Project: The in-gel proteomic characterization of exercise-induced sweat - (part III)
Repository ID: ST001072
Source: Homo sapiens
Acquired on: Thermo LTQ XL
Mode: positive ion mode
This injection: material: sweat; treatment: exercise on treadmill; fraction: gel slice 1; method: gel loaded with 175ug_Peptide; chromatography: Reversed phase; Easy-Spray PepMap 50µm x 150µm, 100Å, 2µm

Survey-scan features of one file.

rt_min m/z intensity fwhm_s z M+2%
30.04 1044.569 1.4e4 64 - -
30.04 1016.509 8.5e3 64 - -
30.04 829.904 8.1e3 37 - -
30.04 1078.567 7.8e3 37 - -
30.04 378.178 7.0e3 73 - -
30.19 869.922 1.7e4 65 - -
30.19 747.405 3.7e3 99 - -
30.35 595.039 6.4e3 82 - -
30.35 356.071 4.1e3 290 - -
30.35 682.910 2.9e3 80 - -
30.79 376.900 3.3e3 89 - -
31.10 972.426 1.4e4 53 - -
31.10 429.090 5.2e3 209 - -
31.23 730.411 6.4e3 63 - -
31.38 355.162 4.7e3 62 - -
31.53 624.384 1.8e4 27 - -
31.53 597.300 1.7e4 27 - -
31.53 367.137 1.5e4 55 - -
31.53 811.459 1.1e4 37 - -
31.53 388.293 9.2e3 148 - -
31.53 366.178 6.9e3 109 - -
31.53 383.205 6.4e3 157 - -
31.68 415.038 6.5e3 173 - -
31.68 413.167 3.8e3 100 - -
31.83 357.251 1.7e4 37 - -
31.83 386.204 1.0e4 46 - -
31.83 540.304 6.2e3 74 - -
31.83 360.156 4.4e3 92 - -
31.83 547.250 3.1e3 73 - -
31.99 757.430 1.7e4 46 - -
31.99 803.464 1.5e4 46 - -
31.99 1298.698 1.2e4 28 - -
32.15 547.031 3.8e3 65 - -
32.15 369.178 3.2e3 102 - -
32.15 1002.611 3.2e3 56 - -
32.15 391.199 3.2e3 74 - -
32.46 564.315 9.8e3 56 - -
32.46 387.236 3.3e3 56 - -
32.61 418.278 8.0e3 145 - -
32.61 401.252 7.5e3 110 - -
32.61 550.299 5.5e3 37 - -
32.61 422.156 2.6e3 92 - -
32.76 473.284 8.9e3 65 - -
32.76 633.337 5.0e3 46 - -
32.76 650.364 4.9e3 136 - -
32.76 523.034 4.5e3 74 - -
32.76 357.068 3.1e3 65 - -
32.92 512.198 8.9e3 83 - -
33.07 581.342 1.3e4 110 - -
33.07 456.246 7.3e3 73 - -
33.07 400.985 6.2e3 390 - -
33.07 355.970 3.6e3 102 - -
33.38 376.151 1.7e4 46 - -
33.38 608.258 1.6e4 36 - -
33.38 405.160 1.6e4 36 - -
33.38 957.977 1.5e4 36 - -
33.38 968.451 1.4e4 36 - -
33.38 977.954 1.3e4 64 - -
33.38 600.327 1.2e4 27 - -
33.38 394.162 1.1e4 36 - -
33.38 378.167 8.7e3 73 - -
33.38 367.144 7.8e3 109 - -
33.38 372.169 5.8e3 101 - -
33.38 369.215 5.5e3 136 - -
33.38 399.188 4.7e3 55 - -
33.54 736.390 1.5e4 36 - -
33.54 538.215 1.1e4 36 - -
33.54 811.460 9.4e3 264 - -
33.54 818.437 7.8e3 45 - -
33.54 546.020 5.5e3 146 - -
33.54 588.347 5.5e3 227 - -
33.54 388.231 3.8e3 127 - -
33.54 359.121 3.8e3 74 - -
33.54 1521.789 3.8e3 46 - -
33.69 389.183 1.6e4 55 - -
33.69 820.421 1.3e4 27 - -
33.69 393.298 6.3e3 299 - -
33.69 357.214 2.7e3 64 - -
33.84 369.153 7.8e3 71 - -
33.84 547.012 4.1e3 101 - -
33.99 465.247 3.6e3 92 - -
33.99 479.225 3.2e3 127 - -
34.14 1009.522 6.7e3 44 - -
34.14 807.431 5.1e3 62 - -
34.14 499.299 3.8e3 44 - -
34.42 352.199 1.5e4 52 - -
34.57 1129.528 1.5e4 53 - -
34.72 447.184 1.7e4 35 - -
34.72 526.299 1.7e4 44 - -
34.72 355.126 1.4e4 54 - -
34.72 499.288 1.3e4 54 - -
34.72 527.283 1.2e4 54 - -
34.72 531.221 1.1e4 35 - -
34.72 496.241 5.7e3 135 - -
34.87 540.206 1.8e4 44 - -
34.87 533.247 1.7e4 44 - -
34.87 388.151 1.7e4 35 - -
34.87 372.192 1.6e4 44 - -
34.87 559.214 1.6e4 35 - -
34.87 692.375 1.6e4 35 - -
34.87 688.260 1.5e4 52 - -
34.87 419.205 1.5e4 108 - -
34.87 367.126 1.3e4 72 - -
34.87 494.237 1.2e4 35 - -
34.87 402.163 1.1e4 54 - -
34.87 737.360 1.1e4 81 - -
34.87 401.179 1.0e4 54 - -
34.87 371.209 7.7e3 54 - -
34.87 413.215 7.4e3 54 - -
35.01 922.497 1.7e4 44 - -
35.01 359.175 1.5e4 44 - -
35.01 414.235 1.2e4 54 - -
35.01 514.194 9.3e3 72 - -
35.01 485.167 7.2e3 63 - -
35.16 441.199 1.8e4 117 - -
35.16 500.248 1.6e4 36 - -
35.16 367.137 1.5e4 90 - -
35.16 496.181 1.4e4 44 - -
35.16 880.528 1.4e4 45 - -
35.16 694.426 9.7e3 201 - -
35.31 413.168 1.5e4 45 - -
35.31 412.219 1.4e4 55 - -
35.31 548.203 1.2e4 64 - -
35.31 373.136 8.6e3 72 - -
35.62 920.418 6.8e3 46 - -
35.92 399.167 1.3e4 55 - -
35.92 931.956 1.2e4 36 - -
35.92 523.034 1.2e4 64 - -
36.22 595.310 1.1e4 111 - -
36.22 797.363 8.5e3 74 - -
36.38 1353.651 9.6e3 82 - -
36.38 933.521 8.8e3 111 - -
36.38 661.409 7.3e3 65 - -
36.38 355.126 5.1e3 36 - -
36.53 766.357 6.6e3 56 - -
36.84 389.252 8.7e3 120 - -
36.84 868.432 8.0e3 65 - -
36.84 418.996 7.2e3 74 - -
37.16 426.199 1.2e4 66 - -
37.16 909.525 6.6e3 47 - -
37.16 376.188 4.6e3 75 - -
37.31 503.262 1.5e4 75 - -
37.31 461.204 6.9e3 65 - -
37.31 1090.584 5.7e3 92 - -
37.47 863.470 5.8e3 56 - -
37.62 605.305 1.1e4 112 - -
37.62 672.321 1.1e4 120 - -
37.62 1809.889 9.7e3 47 - -
37.62 995.471 9.2e3 65 - -
37.62 541.226 8.0e3 109 - -
37.62 589.284 7.7e3 75 - -
37.62 386.204 4.5e3 56 - -
37.93 1093.592 1.8e4 38 - -
37.93 386.183 1.8e4 47 - -
37.93 1157.476 1.5e4 38 - -
37.93 476.272 1.5e4 28 - -
37.93 752.395 1.4e4 47 - -
37.93 835.902 1.4e4 28 - -
37.93 865.480 1.4e4 55 - -
37.93 350.172 1.2e4 91 - -
37.93 820.364 1.1e4 154 - -
37.93 992.462 1.1e4 38 - -
37.93 577.320 1.1e4 28 - -
37.93 462.199 9.9e3 109 - -
37.93 416.178 8.9e3 64 - -
37.93 719.317 8.6e3 120 - -
37.93 413.240 8.4e3 64 - -
37.93 417.177 8.3e3 47 - -
37.93 488.251 8.3e3 183 - -
37.93 935.439 7.8e3 55 - -
37.93 510.268 7.0e3 64 - -
38.09 1277.713 1.8e4 47 - -
38.09 724.353 5.6e3 38 - -
38.40 964.475 1.8e4 27 - -
38.40 362.102 5.9e3 82 - -
38.55 691.332 9.6e3 45 - -
38.55 993.465 7.5e3 55 - -
38.69 1138.026 4.9e3 63 - -
38.84 608.414 1.5e4 36 - -
38.84 384.298 1.3e4 63 - -
38.84 978.502 5.9e3 63 - -
38.98 1109.540 1.8e4 62 - -
38.98 1204.247 8.2e3 107 - -
38.98 1192.575 7.2e3 80 - -
38.98 443.012 6.9e3 274 - -
38.98 376.195 5.5e3 53 - -
39.14 470.298 1.8e4 54 - -
39.14 569.251 1.5e4 118 - -
39.14 1665.821 1.4e4 45 - -
39.14 1031.513 1.2e4 71 1 -
39.29 444.188 9.9e3 107 - -
39.29 1297.612 8.0e3 72 - -
39.29 367.144 7.5e3 190 - -
39.44 373.173 8.0e3 71 - -
39.44 357.214 7.5e3 54 - -
39.59 1058.562 1.3e4 35 - -
39.59 798.315 1.0e4 44 - -
39.59 658.240 8.5e3 90 - -
39.88 454.230 1.6e4 80 - -
39.88 453.272 1.4e4 118 - -
40.49 694.379 1.8e4 64 - -
40.49 447.272 1.7e4 46 - -
40.49 544.244 1.7e4 92 - -
40.49 433.209 1.7e4 55 - -
40.49 587.231 1.6e4 64 - -
40.49 441.162 1.6e4 92 - -
40.49 1256.524 1.5e4 55 - -
40.49 648.384 1.5e4 120 - -
40.49 473.215 1.4e4 111 - -
40.49 951.481 1.2e4 83 - -
40.49 1322.689 1.1e4 46 - -
40.64 504.246 6.8e3 82 - -
40.80 470.219 1.4e4 64 - -
40.95 720.357 1.5e4 45 - -
40.95 371.193 1.5e4 92 - -
40.95 575.283 1.4e4 64 - -
40.95 591.314 8.0e3 55 - -
41.10 390.203 1.7e4 92 - -
41.10 396.152 1.5e4 83 - -
41.10 1162.555 6.2e3 64 - -
41.25 1201.647 1.2e4 46 - -
41.25 1089.514 1.1e4 46 - -
41.25 356.194 9.9e3 65 - -
41.40 780.373 1.0e4 56 - -
41.55 645.266 1.5e4 65 - -
41.55 804.419 1.2e4 112 - -
41.55 880.444 8.3e3 75 - -
41.71 832.415 1.8e4 139 1 -
41.87 715.447 1.6e4 28 - -
41.87 1192.573 1.1e4 102 - -
41.87 413.215 8.5e3 56 - -
41.87 514.343 7.1e3 47 - -
41.87 369.178 6.7e3 75 - -
42.03 383.230 1.2e4 74 - -
42.03 1204.247 7.9e3 74 - -
42.18 691.336 1.5e4 102 - -
42.18 993.526 9.4e3 74 - -
42.33 864.417 7.3e3 74 - -
42.64 935.454 8.8e3 232 - -
42.80 670.299 1.8e4 56 - -
42.80 581.294 1.7e4 75 - -
42.80 470.218 1.7e4 37 - -
42.80 769.368 1.5e4 65 - -
42.80 458.225 1.5e4 56 - -
42.80 1098.549 1.5e4 56 - -
42.80 951.480 1.5e4 47 - -
42.80 765.416 1.4e4 102 - -
42.80 720.334 1.4e4 121 - -
42.80 1825.775 1.4e4 37 - -
42.80 694.378 1.4e4 37 - -
42.80 494.262 1.3e4 47 - -
42.80 1197.617 1.3e4 65 - -
42.80 583.266 1.3e4 47 - -
42.80 1488.683 1.2e4 47 - -
42.80 528.250 1.2e4 65 - -
42.80 1326.661 1.2e4 65 - -
42.80 399.145 1.1e4 56 - -
42.80 940.422 1.1e4 102 - -
42.80 1267.491 1.1e4 74 1 -
42.80 1419.564 1.1e4 37 - -
42.80 702.314 8.9e3 74 - -
42.80 383.193 7.0e3 74 - -
42.80 357.251 5.9e3 74 - -
42.95 1005.450 1.8e4 47 1 -
42.95 1583.654 1.2e4 65 - -
42.95 964.552 1.1e4 93 - -
42.95 355.199 9.8e3 112 - -
42.95 433.209 8.0e3 84 - -
43.11 1110.565 5.2e3 74 - -
43.26 1279.913 1.6e4 65 2 -
43.26 1279.663 1.6e4 65 - -
43.26 689.257 1.5e4 28 - -
43.26 1303.498 1.2e4 28 - -
43.58 1174.567 1.3e4 74 - -
43.58 1501.416 6.8e3 56 - -
43.88 1280.162 1.5e4 65 - -
43.88 1458.403 1.4e4 74 - -
43.88 369.178 9.5e3 55 - -
43.88 1113.926 7.7e3 55 - -
44.19 414.219 1.5e4 37 - -
44.19 863.476 6.7e3 46 - -
44.50 1191.628 1.2e4 64 - -
44.81 512.284 1.6e4 56 - -
44.81 1246.639 1.2e4 46 - -
44.96 1124.110 1.7e4 37 - -
44.96 1146.595 8.1e3 74 - -
45.12 755.953 1.5e4 37 - -
45.74 984.543 1.8e4 55 - -
45.88 626.424 1.5e4 165 - -
46.03 640.423 1.5e4 119 - -
46.03 1334.669 1.2e4 73 - -
46.03 1266.742 1.2e4 101 - -
46.18 1110.560 1.8e4 82 - -
46.33 1066.591 1.7e4 120 - -
46.33 1001.540 1.4e4 73 - -
46.64 1224.647 1.4e4 91 - -
46.79 658.240 1.3e4 64 - -
46.94 1124.987 1.6e4 111 - -
47.09 515.283 1.4e4 74 - -
47.09 1167.113 1.4e4 157 - -
47.09 1181.942 1.4e4 101 - -
47.09 1288.702 1.1e4 148 - -
47.25 1225.146 1.4e4 130 - -
47.40 1139.242 1.3e4 55 - -
47.40 752.505 1.3e4 112 - -
47.40 1123.566 1.0e4 47 - -
47.40 1428.789 9.5e3 56 - -
47.56 1275.179 1.4e4 101 - -
47.56 1255.675 1.2e4 47 - -
47.56 381.153 9.7e3 93 - -
47.71 1212.994 1.5e4 56 - -
47.71 969.582 1.4e4 56 - -
47.71 1119.982 1.4e4 130 - -
47.87 1269.162 1.2e4 65 - -
48.02 1107.333 1.0e4 84 - -
48.02 714.459 7.9e3 65 - -
48.18 1391.981 1.7e4 66 - -
48.18 1000.033 1.2e4 93 - -
48.18 1139.593 1.1e4 56 - -
48.34 1172.121 1.2e4 65 - -
48.65 1268.913 1.8e4 93 - -
48.65 774.379 1.5e4 36 - -
48.65 1111.840 1.1e4 93 - -
48.65 355.071 1.1e4 203 - -
48.65 496.265 7.5e3 64 - -
48.65 1246.650 6.4e3 56 - -
48.80 422.017 1.5e4 93 - -
48.80 1144.100 1.3e4 84 - -
48.80 1134.592 1.2e4 27 1 -
48.80 1096.331 8.2e3 111 - -
48.80 873.440 7.2e3 65 - -
48.96 1117.178 8.7e3 73 - -
49.11 1428.134 1.6e4 36 - -
49.11 1684.765 1.4e4 27 - -
49.26 1559.801 3.6e3 46 - -
49.72 377.120 1.4e4 46 - -
50.03 1325.692 7.9e3 47 - -
50.34 1680.104 9.2e3 38 - -
50.50 496.350 7.0e3 86 - -
50.65 1325.443 5.9e3 65 - -
50.81 512.198 6.0e3 80 - -
50.96 1222.631 3.8e3 60 - -
51.09 415.038 5.6e3 80 - -
51.33 528.193 4.1e3 61 - -
51.46 1116.984 3.5e3 62 - -
51.60 407.167 7.2e3 111 - -
51.60 1167.355 4.1e3 35 - -
51.60 1693.767 4.0e3 50 - -
51.68 1145.535 8.6e3 28 2 -
51.84 1155.724 6.7e3 32 - -
51.84 1130.582 3.6e3 49 - -
51.93 1301.950 4.0e3 47 - -
51.98 1120.074 5.8e3 41 - -
51.98 1110.586 5.1e3 84 - -
51.98 1724.859 5.0e3 26 - -
51.98 1139.207 4.8e3 65 - -
51.98 413.267 4.7e3 58 - -
52.02 1304.383 1.0e4 29 - -
52.02 1101.540 5.9e3 40 1 -
52.02 1258.790 3.9e3 29 - -
52.02 390.167 3.1e3 22 - -
52.02 454.157 2.4e3 19 - -
52.12 1165.538 8.7e3 22 1 -
52.15 1138.957 5.2e3 20 2 -
52.15 356.070 4.2e3 110 - -
52.15 702.330 3.9e3 20 - -
52.26 538.263 4.5e3 31 - -
52.26 429.089 3.4e3 22 - -
52.29 1333.259 8.2e3 89 - -
52.29 1141.711 5.4e3 32 - -
52.29 1112.383 4.3e3 28 - -
52.35 1009.047 4.4e3 23 - -
52.42 1141.592 6.5e3 28 - -
52.42 527.211 3.5e3 17 - -
52.44 359.030 1.5e4 408 - -
52.44 1333.546 8.0e3 34 - -
52.44 1304.098 6.8e3 17 - -
52.44 1155.345 4.3e3 47 - -
52.44 682.930 3.8e3 64 - -
52.44 383.241 3.2e3 19 - -
52.50 1333.117 9.3e3 44 - -
52.50 1155.475 9.2e3 26 - -
52.50 1291.519 6.0e3 32 - -
52.50 1121.570 4.1e3 38 - -
52.50 1130.834 3.5e3 30 - -
52.58 1155.847 9.8e3 28 - -
52.58 1141.336 6.3e3 24 - -
52.58 1521.780 5.2e3 68 - -
52.58 1139.085 5.2e3 42 - -
52.58 1130.458 4.6e3 49 - -
52.58 779.955 4.3e3 23 - -
52.58 1116.783 4.2e3 30 - -
52.66 461.252 6.9e3 22 - -
52.66 1304.238 4.0e3 24 - -
52.66 962.483 3.8e3 45 - -
52.66 512.199 3.1e3 26 - -
52.66 1258.935 3.0e3 24 - -
52.76 1166.728 1.2e4 15 - -
52.76 1554.970 9.5e3 24 - -
52.76 1555.469 7.4e3 41 - -
